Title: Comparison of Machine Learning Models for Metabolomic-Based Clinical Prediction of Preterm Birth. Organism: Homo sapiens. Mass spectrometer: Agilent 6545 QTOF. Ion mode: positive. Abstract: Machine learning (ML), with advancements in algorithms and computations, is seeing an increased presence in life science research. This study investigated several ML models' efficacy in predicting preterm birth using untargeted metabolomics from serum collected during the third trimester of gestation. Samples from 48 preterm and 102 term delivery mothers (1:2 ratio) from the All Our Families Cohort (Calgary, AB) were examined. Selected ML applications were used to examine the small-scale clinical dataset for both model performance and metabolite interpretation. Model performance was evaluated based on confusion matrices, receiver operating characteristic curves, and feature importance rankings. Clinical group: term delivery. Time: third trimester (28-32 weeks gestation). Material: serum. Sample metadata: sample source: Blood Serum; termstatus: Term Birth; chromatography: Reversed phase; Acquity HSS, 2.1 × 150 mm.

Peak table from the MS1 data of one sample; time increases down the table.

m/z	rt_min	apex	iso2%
401.176	5.08	3.4e3	-
983.081	5.08	1.2e3	-
149.551	5.08	7.9e2	-
926.551	5.08	6.9e2	-
361.182	5.08	2.9e3	-
928.048	5.08	1.7e3	-
201.111	5.08	7.1e2	-
244.107	5.08	7.0e2	-
509.291	5.09	2.1e3	-
359.166	5.09	1.1e3	-
386.273	5.09	7.8e2	-
914.544	5.09	7.3e2	-
150.089	5.09	7.1e2	-
263.086	5.09	6.8e2	-
177.088	5.09	1.8e3	-
251.184	5.09	1.4e3	-
281.173	5.09	1.0e3	-
124.557	5.10	1.3e3	-
335.137	5.10	9.5e2	-
104.044	5.10	8.2e2	-
858.507	5.10	7.9e2	-
384.203	5.10	9.6e2	-
212.059	5.10	8.9e2	-
389.213	5.10	7.0e2	-
990.087	5.11	7.1e2	-
145.070	5.12	9.9e2	-
934.553	5.12	7.5e2	-
913.546	5.12	7.4e2	-
189.088	5.12	4.2e3	-
287.145	5.12	1.3e3	-
167.106	5.12	8.2e2	-
207.062	5.13	9.7e2	-
990.588	5.13	8.8e2	-
483.292	5.14	1.6e3	-
232.985	5.15	7.6e2	-
143.036	5.17	7.7e2	-
163.549	5.18	1.2e3	-
405.208	5.19	2.1e3	-
406.214	5.19	1.2e3	-
240.120	5.20	4.4e3	-
313.124	5.20	3.6e3	-
436.258	5.20	1.9e3	-
553.318	5.20	1.3e3	-
131.085	5.20	1.1e3	-
608.375	5.20	8.0e2	-
253.104	5.20	1.7e3	-
267.156	5.20	1.0e3	-
164.104	5.20	6.7e2	-
188.083	5.21	1.3e3	-
207.098	5.23	3.0e3	-
135.044	5.23	1.7e3	-
107.512	5.23	1.1e3	-
291.111	5.24	4.6e3	-
123.057	5.24	3.8e3	-
251.124	5.24	2.4e3	-
255.120	5.25	3.3e3	-
131.107	5.25	9.9e2	-
207.158	5.25	5.0e3	-
403.192	5.25	1.1e3	-
217.106	5.25	8.9e2	-
240.149	5.25	7.7e2	-
698.784	5.26	4.0e3	-
73.064	5.26	7.1e2	-
709.775	5.26	3.8e3	-
717.757	5.26	2.4e3	-
720.766	5.26	2.0e3	-
283.114	5.26	1.2e3	-
130.122	5.26	1.1e3	-
386.240	5.29	1.4e3	-
497.308	5.29	1.2e3	-
383.202	5.29	8.0e2	-
597.343	5.30	7.0e2	-
353.119	5.30	1.2e3	-
223.072	5.30	8.3e2	-
389.179	5.31	8.1e2	-
261.109	5.31	2.3e3	-
237.109	5.32	1.1e3	-
327.140	5.33	2.5e3	-
450.239	5.33	7.1e2	-
287.124	5.33	8.7e2	-
257.135	5.34	2.9e3	-
267.156	5.34	2.5e3	-
186.148	5.34	8.0e2	-
321.130	5.35	1.5e3	-
231.023	5.35	8.7e2	-
223.093	5.35	1.7e3	-
449.233	5.35	1.5e3	-
245.114	5.36	2.8e3	-
719.443	5.36	6.8e2	-
243.119	5.38	1.5e3	-
218.211	5.39	3.5e3	-
215.064	5.39	8.9e2	-
362.221	5.40	1.7e3	-
447.218	5.40	1.3e3	-
285.130	5.40	4.0e3	-
219.098	5.41	4.2e3	-
197.116	5.42	2.0e3	-
331.171	5.43	9.0e2	-
286.200	5.43	7.0e2	-
523.307	5.43	4.5e3	-
619.749	5.43	3.1e3	-
197.078	5.43	1.5e3	-
638.723	5.44	2.1e3	-
630.741	5.44	1.1e3	-
359.202	5.44	8.2e2	-
111.080	5.44	2.9e3	-
369.150	5.44	7.5e2	-
89.059	5.44	7.3e2	-
247.085	5.45	2.5e3	-
107.070	5.45	1.4e3	-
145.016	5.45	1.2e3	-
101.043	5.45	1.1e3	-
209.114	5.45	2.9e3	-
493.260	5.46	1.1e3	-
223.169	5.47	2.7e3	-
279.119	5.48	1.0e3	-
324.169	5.49	9.1e2	-
608.376	5.49	8.9e2	-
386.240	5.49	8.5e2	-
241.203	5.49	8.4e2	-
227.161	5.49	7.0e2	-
282.205	5.50	2.3e3	-
191.067	5.50	1.7e3	-
123.080	5.50	1.1e3	-
165.067	5.50	7.3e2	-
273.168	5.51	5.0e3	-
225.109	5.51	1.2e3	-
400.289	5.51	7.7e2	-
134.546	5.51	4.4e3	-
227.059	5.51	3.5e3	-
233.075	5.51	3.2e3	-
125.541	5.51	1.3e3	-
125.096	5.51	1.1e3	-
208.085	5.52	2.7e3	-
139.006	5.52	2.0e3	-
415.162	5.52	1.8e3	-
223.130	5.52	1.4e3	-
421.179	5.52	8.9e2	-
284.056	5.52	7.5e2	-
327.140	5.52	7.3e2	-
309.130	5.52	5.1e3	-
171.102	5.52	2.0e3	-
309.165	5.52	1.2e3	-
268.084	5.52	9.9e2	-
491.244	5.52	8.7e2	-
180.033	5.53	1.3e3	-
160.057	5.53	7.6e2	-
403.228	5.53	7.5e2	-
215.128	5.54	3.3e3	-
567.333	5.54	2.4e3	-
233.137	5.54	1.6e3	-
375.197	5.54	1.3e3	-
277.101	5.54	1.4e3	-
497.308	5.54	1.0e3	-
156.560	5.55	1.3e3	-
537.286	5.55	8.3e2	-
154.122	5.56	4.7e3	-
271.151	5.57	3.8e3	-
241.140	5.58	7.6e2	-
208.034	5.59	2.1e3	-
329.155	5.59	1.6e3	-
355.135	5.59	1.0e3	-
217.989	5.59	1.0e3	-
241.104	5.59	9.0e2	-
241.068	5.59	3.8e3	-
283.151	5.59	1.4e3	-
234.993	5.59	8.6e2	-
339.017	5.59	8.1e2	-
197.115	5.60	3.0e3	-
202.017	5.60	2.9e3	-
262.987	5.60	6.9e2	-
231.170	5.60	1.2e3	-
331.150	5.61	1.9e3	-
281.098	5.61	1.2e3	-
249.109	5.62	1.8e3	-
611.359	5.62	1.3e3	-
285.166	5.62	3.5e3	-
312.149	5.62	2.2e3	-
238.141	5.63	1.6e3	-
221.078	5.63	1.4e3	-
271.114	5.63	9.2e2	-
351.110	5.63	8.7e2	-
131.001	5.63	2.9e3	-
99.080	5.63	1.3e3	-
191.128	5.63	1.1e3	-
172.028	5.63	1.1e3	-
161.065	5.63	8.9e2	-
217.081	5.63	8.5e2	-
205.082	5.63	8.2e2	-
188.000	5.63	7.5e2	-
210.101	5.64	3.4e3	-
275.079	5.64	2.4e3	-
135.554	5.64	2.1e3	-
292.069	5.64	1.0e3	-
209.201	5.64	9.8e2	-
235.092	5.64	9.5e2	-
444.315	5.64	7.9e2	-
337.124	5.65	7.3e2	-
167.118	5.65	3.1e3	-
208.130	5.65	9.3e2	-
307.150	5.65	8.5e2	-
186.221	5.65	8.3e2	-
303.119	5.66	9.9e2	-
419.223	5.67	1.7e3	-
213.110	5.67	3.2e3	-
234.111	5.67	8.8e2	-
113.044	5.68	1.1e3	-
291.118	5.68	8.0e2	-
416.313	5.68	1.1e3	-
235.130	5.68	7.5e2	-
177.088	5.69	9.2e2	-
494.300	5.70	2.2e3	-
220.130	5.70	2.0e3	-
128.107	5.70	1.3e3	-
655.385	5.70	8.0e2	-
488.340	5.70	7.1e2	-
475.205	5.71	1.2e3	-
207.158	5.72	1.2e3	-
239.125	5.72	1.2e3	-
333.143	5.73	3.6e3	-
287.145	5.73	2.5e3	-
192.066	5.73	1.0e3	-
139.111	5.74	7.9e2	-
130.064	5.75	8.0e2	-
463.250	5.75	1.7e3	-
176.070	5.75	1.2e3	-
397.145	5.76	1.3e3	-
244.262	5.76	1.3e3	-
245.174	5.77	1.8e3	-
355.125	5.77	1.0e3	-
299.144	5.77	8.1e2	-
267.029	5.77	7.2e2	-
153.127	5.77	6.8e2	-
155.046	5.78	2.0e3	-
538.326	5.78	1.6e3	-
310.200	5.78	1.3e3	-
69.994	5.78	6.8e2	-
210.112	5.78	2.1e3	-
387.129	5.78	1.4e3	-
195.099	5.79	2.4e3	-
311.109	5.80	9.5e2	-
241.140	5.80	8.2e2	-
227.125	5.80	7.1e2	-
343.135	5.80	2.2e3	-
309.130	5.81	2.1e3	-
300.215	5.81	1.4e3	-
238.141	5.81	1.3e3	-
242.247	5.81	1.2e3	-
249.109	5.82	1.7e3	-
327.176	5.82	7.8e2	-
200.127	5.82	2.8e3	-
228.120	5.83	1.8e3	-
274.140	5.83	1.2e3	-
71.085	5.83	2.3e3	-
207.098	5.84	3.5e3	-
301.137	5.84	7.4e2	-
311.145	5.84	4.6e3	12
291.119	5.84	8.7e2	-
247.085	5.85	3.5e3	-
161.064	5.85	2.4e3	-
239.088	5.85	2.0e3	-
212.098	5.85	1.7e3	-
307.156	5.85	1.4e3	-
425.211	5.85	1.1e3	-
337.093	5.85	1.1e3	-
419.194	5.85	1.0e3	-
297.061	5.85	8.0e2	-
156.067	5.85	8.0e2	-
291.051	5.85	7.8e2	-
292.069	5.86	4.6e3	-
482.189	5.86	4.4e3	-
434.158	5.86	3.6e3	-
191.128	5.86	3.4e3	-
188.000	5.86	2.8e3	-
405.205	5.86	2.4e3	-
202.112	5.86	2.0e3	-
218.087	5.86	2.0e3	-
155.038	5.86	1.8e3	-
297.171	5.86	1.6e3	-
219.097	5.86	1.4e3	-
507.276	5.86	1.4e3	-
229.075	5.86	1.3e3	-
321.122	5.86	1.2e3	-
136.056	5.86	1.2e3	-
343.066	5.86	1.2e3	-
223.048	5.86	1.1e3	-
290.043	5.86	8.8e2	-
86.517	5.86	8.0e2	-
156.050	5.86	6.9e2	-
251.089	5.86	6.8e2	-
172.028	5.86	4.0e3	-
295.114	5.86	1.3e3	-
281.097	5.86	1.2e3	-
237.108	5.87	1.3e3	-
112.990	5.87	1.1e3	-
351.134	5.87	2.2e3	-
267.120	5.88	1.6e3	-
244.262	5.88	1.2e3	-
203.066	5.88	7.8e2	-
241.104	5.88	9.1e2	-
581.349	5.89	5.4e3	-
239.124	5.89	3.1e3	-
430.330	5.89	1.4e3	-
283.151	5.89	1.3e3	-
376.237	5.89	1.0e3	-
265.104	5.89	9.1e2	-
329.192	5.89	8.4e2	-
235.092	5.90	3.3e3	-
221.114	5.91	4.8e3	-
465.247	5.91	7.2e2	-
285.130	5.92	8.9e2	-
156.138	5.92	3.1e3	-
229.141	5.93	2.3e3	-
551.301	5.93	1.1e3	-
355.125	5.94	1.1e3	-
260.102	5.94	6.8e2	-
273.166	5.94	2.6e3	-
343.172	5.94	1.3e3	-
285.166	5.95	4.7e3	-
179.104	5.95	3.6e3	-
625.375	5.95	2.9e3	-
149.060	5.95	7.2e2	-
289.140	5.97	9.1e2	-
152.016	5.97	7.6e2	-
177.090	5.97	7.2e2	-
420.263	5.97	1.7e3	-
327.176	5.97	9.4e2	-
219.097	5.98	1.4e3	-
310.200	5.98	7.7e2	-
195.098	5.99	2.3e3	-
139.111	5.99	2.2e3	-
157.122	5.99	1.2e3	-
595.328	5.99	8.4e2	-
209.078	5.99	7.7e2	-
262.140	6.00	1.2e3	-
346.195	6.00	1.1e3	-
333.143	6.00	3.2e3	-
243.156	6.00	2.7e3	-
144.138	6.00	2.0e3	-
318.130	6.01	1.4e3	-
337.124	6.02	1.2e3	-
125.541	6.02	1.1e3	-
283.114	6.03	2.1e3	-
295.150	6.03	1.1e3	-
669.401	6.04	1.8e3	-
244.263	6.04	1.5e3	-
242.247	6.04	1.1e3	-
149.023	6.05	1.2e3	-
295.189	6.05	4.4e3	-
341.156	6.06	4.6e3	-
181.122	6.06	2.1e3	-
177.148	6.07	1.9e3	-
101.096	6.07	9.6e2	-
108.051	6.07	1.3e3	-
59.049	6.07	7.2e2	-
261.102	6.08	1.7e3	-
368.208	6.08	1.2e3	-
339.154	6.08	6.8e2	-
387.198	6.08	1.3e3	-
111.080	6.08	8.4e2	-
352.172	6.08	7.4e2	-
713.427	6.08	7.0e2	-
247.153	6.09	3.5e3	-
163.567	6.09	3.4e3	-
327.140	6.09	1.1e3	-
223.093	6.09	8.8e2	-
143.054	6.10	2.7e3	-
317.192	6.10	1.5e3	-
313.161	6.10	1.2e3	-
215.058	6.10	7.6e2	-
291.117	6.10	4.4e3	-
369.150	6.11	4.1e3	-
257.118	6.11	1.1e3	-
315.155	6.12	3.7e3	-
239.088	6.13	3.9e3	-
233.114	6.13	2.0e3	-
172.133	6.13	1.5e3	-
390.221	6.13	1.2e3	-
287.147	6.13	1.0e3	-
231.060	6.13	8.1e2	-
255.120	6.14	1.7e3	-
192.099	6.14	9.1e2	-
502.356	6.15	7.7e2	-
185.117	6.15	2.8e3	-
339.176	6.15	1.7e3	-
287.080	6.15	1.1e3	-
295.114	6.15	9.1e2	-
141.554	6.16	3.2e3	-
287.181	6.17	7.5e2	-
552.342	6.17	2.0e3	-
315.176	6.17	1.7e3	-
433.239	6.17	8.6e2	-
247.092	6.17	6.7e2	-
285.095	6.19	3.5e3	-
293.135	6.19	2.9e3	-
171.102	6.19	1.3e3	-
477.265	6.19	1.3e3	-
431.223	6.19	8.5e2	-
232.989	6.19	6.9e2	-
211.094	6.20	3.2e3	-
